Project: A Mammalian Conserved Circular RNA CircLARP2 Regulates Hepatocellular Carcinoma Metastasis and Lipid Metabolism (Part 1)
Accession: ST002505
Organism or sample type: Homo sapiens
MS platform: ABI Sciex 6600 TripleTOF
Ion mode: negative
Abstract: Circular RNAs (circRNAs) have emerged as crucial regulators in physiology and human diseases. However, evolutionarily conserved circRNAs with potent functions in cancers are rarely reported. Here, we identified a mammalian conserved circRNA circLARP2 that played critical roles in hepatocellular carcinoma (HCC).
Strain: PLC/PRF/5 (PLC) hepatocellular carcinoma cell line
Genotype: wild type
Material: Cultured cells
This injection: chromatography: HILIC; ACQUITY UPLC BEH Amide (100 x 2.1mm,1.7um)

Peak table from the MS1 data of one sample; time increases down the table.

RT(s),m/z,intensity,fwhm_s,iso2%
619,1556.1096,7.2e5,6,83
619,740.4893,7.0e5,5,-
619,958.5223,5.1e5,7,-
619,852.4756,4.8e5,8,-
619,736.5289,3.9e5,6,-
619,1468.0151,2.8e5,5,-
619,233.1550,1.6e5,13,-
620,722.1639,9.0e5,7,-
620,1426.0342,6.8e5,5,46
620,722.8546,5.7e5,8,-
620,1582.1271,3.2e5,7,81
620,770.4995,3.0e5,6,-
620,1515.0879,1.9e5,6,-
620,491.3618,1.5e5,16,-
621,1466.1018,9.5e5,7,47
621,1532.1117,5.9e5,6,-
621,303.2340,5.0e5,10,-
621,436.2846,4.8e5,7,-
621,1464.0547,4.5e5,6,-
621,1490.0794,3.3e5,5,-
621,690.5469,2.4e5,10,-
621,787.5374,1.8e5,8,-
621,418.2740,1.7e5,5,-
621,1541.1146,1.6e5,4,-
622,1422.0373,6.0e5,7,53
622,722.8929,4.5e5,7,-
622,253.2180,1.7e5,9,-
623,1452.0531,5.6e5,5,-
623,1492.1155,5.0e5,7,87
623,1559.1264,3.6e5,9,-
623,878.4908,2.5e5,6,-
623,329.2499,1.9e5,4,-
623,293.1769,1.7e5,13,-
624,816.5193,1.3e6,7,-
624,1498.0676,1.1e6,7,64
624,888.6163,6.6e5,6,-
624,820.5896,4.3e5,7,-
624,1454.1121,3.8e5,5,-
624,1406.0622,3.6e5,6,-
624,713.5149,3.4e5,9,-
624,217.8190,1.9e5,10,-
624,1503.0727,1.7e5,5,-
625,688.5316,6.9e5,7,-
625,1479.1378,6.6e5,4,-
625,778.1637,5.0e5,5,-
625,748.1582,4.3e5,8,-
625,754.5774,3.9e5,6,-
625,1522.1355,3.7e5,6,-
625,1478.0614,3.3e5,4,-
625,719.4905,2.2e5,4,-
626,846.5517,8.8e5,6,-
626,838.5615,6.1e5,12,-
626,1432.0777,4.7e5,7,-
626,1548.1526,4.5e5,9,-
626,1462.0879,4.5e5,5,79
626,876.6157,2.4e5,6,-
627,801.6187,5.1e5,5,-
627,1574.1724,4.6e5,6,-
627,1520.1160,2.8e5,13,-
628,1488.1047,7.4e5,5,55
628,1572.1608,4.3e5,8,-
628,1623.1532,3.9e5,7,-
628,255.2337,2.3e5,8,-
628,826.6005,4.4e5,6,-
629,714.5479,6.3e5,6,-
629,1632.1452,5.5e5,9,-
629,934.5390,5.4e5,5,-
630,1534.1334,1.1e6,9,-
631,913.5849,8.9e5,5,-
631,281.2492,7.5e5,13,-
631,201.2719,5.2e5,7,-
632,745.5043,1.2e6,9,-
632,806.1718,5.8e5,9,-
633,794.5512,8.2e5,8,-
635,1615.1761,9.1e5,5,-
636,1511.1330,6.0e5,10,-
636,1459.0961,8.4e5,14,-
636,1520.1089,7.8e5,3,-
636,1537.1557,4.8e5,2,-
637,1574.1449,1.2e6,9,-
637,800.5844,9.7e5,13,-
637,787.5525,5.3e5,7,-
637,746.5179,4.9e5,16,-
637,830.1788,1.2e6,8,-
637,1640.1919,8.7e5,4,68
637,794.5766,7.0e5,5,-
637,1484.1103,6.9e5,9,58
637,1546.1279,5.5e5,3,-
638,700.5259,1.1e6,8,-
638,831.0581,1.3e6,5,-
638,831.1605,8.7e5,5,-
638,786.5461,7.3e5,6,-
638,1666.2059,5.4e5,4,-
639,701.5167,7.3e5,12,-
639,1582.0918,6.5e5,5,-
640,906.6266,1.1e6,8,-
640,1328.0577,9.4e5,5,-
640,858.5284,6.5e5,8,-
640,1526.1197,4.7e5,8,-
640,828.5757,2.2e5,13,-
642,1342.0930,5.2e5,6,-
642,1560.1437,5.2e5,10,-
642,1684.1808,3.4e5,9,-
642,280.2654,2.9e5,4,-
643,863.5659,1.2e6,6,-
643,716.5620,7.8e5,8,-
643,572.4842,6.4e5,7,-
643,1537.1452,3.5e5,16,-
643,650.4998,3.3e5,6,-
643,1313.0652,2.9e5,4,-
643,574.4798,2.3e5,6,-
643,917.6043,1.9e5,8,-
644,1522.1266,4.7e5,10,-
644,842.5367,1.9e5,8,-
645,1534.1260,8.6e5,11,73
645,1508.1095,3.9e5,9,-
645,1286.0440,3.2e5,5,-
645,961.5555,1.9e5,6,-
645,1588.1874,1.8e5,8,-
646,826.6009,9.7e5,10,-
646,901.5842,8.5e5,7,-
646,815.5657,7.7e5,18,-
646,852.6146,5.3e5,9,-
646,1648.1944,4.7e5,7,88
646,1554.1485,3.2e5,9,-
646,1622.1749,2.8e5,5,107
646,835.5323,2.0e5,5,-
646,850.6018,2.0e5,6,-
647,888.6166,6.7e5,7,-
647,1578.1744,6.5e5,6,-
647,816.5183,5.9e5,7,-
647,932.6411,5.8e5,8,-
647,673.5038,3.9e5,8,-
647,1580.1756,3.5e5,9,-
647,742.5785,3.2e5,5,-
647,786.5689,3.0e5,5,-
647,206.9728,2.7e5,12,-
647,1586.1697,1.4e5,5,-
648,930.5880,3.0e5,6,-
648,803.5682,2.9e5,16,-
648,860.5676,2.9e5,8,-
648,747.5180,2.7e5,14,-
649,796.5893,1.0e6,9,-
649,660.4997,7.9e5,8,-
649,1510.1221,4.5e5,9,-
649,1604.1871,3.8e5,9,63
649,1642.2051,3.6e5,7,52
649,924.5970,3.3e5,7,-
649,1676.1846,2.5e5,4,-
649,1598.1760,2.1e5,5,-
649,293.1768,1.1e5,6,-
650,957.5703,3.6e5,5,-
651,1608.1175,4.0e5,5,-
651,1464.1011,3.9e5,9,-
651,1466.0614,3.5e5,4,-
651,886.5812,2.8e5,10,-
651,789.6192,2.3e5,8,-
651,1486.1162,2.1e5,7,-
652,1530.1414,5.4e5,14,-
652,562.5217,4.1e5,6,-
652,893.6095,2.2e5,5,-
653,846.4842,7.8e5,6,-
653,1442.0634,7.0e5,6,-
653,717.8988,3.8e5,7,-
653,730.5390,3.0e5,16,-
653,1444.1278,2.8e5,4,-
653,852.5036,2.6e5,5,-
653,1513.1349,2.5e5,6,-
653,800.4887,1.6e5,5,-
654,716.1604,1.1e6,12,-
654,726.5926,7.9e5,8,-
654,1456.0423,5.6e5,5,-
654,1404.0462,4.1e5,5,-
654,1468.0791,3.4e5,12,-
655,853.6491,1.3e6,9,-
655,716.8585,9.0e5,9,-
655,843.5979,4.8e5,5,-
655,1538.1454,2.7e5,8,-
655,281.2496,9.6e5,13,-
655,1455.0694,3.7e5,7,-
657,1540.1392,5.9e5,9,44
657,1482.0599,3.9e5,7,-
657,1507.0752,3.5e5,8,-
657,1527.1275,2.3e5,8,-
657,217.8105,2.2e5,15,-
657,1528.1371,1.1e6,12,-
657,766.1558,7.1e5,6,-
657,800.5836,5.6e5,7,-
657,743.9028,2.8e5,9,-
658,834.5295,1.3e6,9,-
658,890.6315,1.2e6,10,-
658,1560.1056,6.8e5,4,-
658,1552.1365,5.6e5,7,80
658,1562.1500,4.3e5,6,-
659,742.1716,1.2e6,12,-
659,1516.1393,7.3e5,16,-
659,742.9328,6.5e5,7,-
660,872.4999,5.9e5,9,-
660,906.6282,5.8e5,10,-
660,1533.0855,3.3e5,9,-
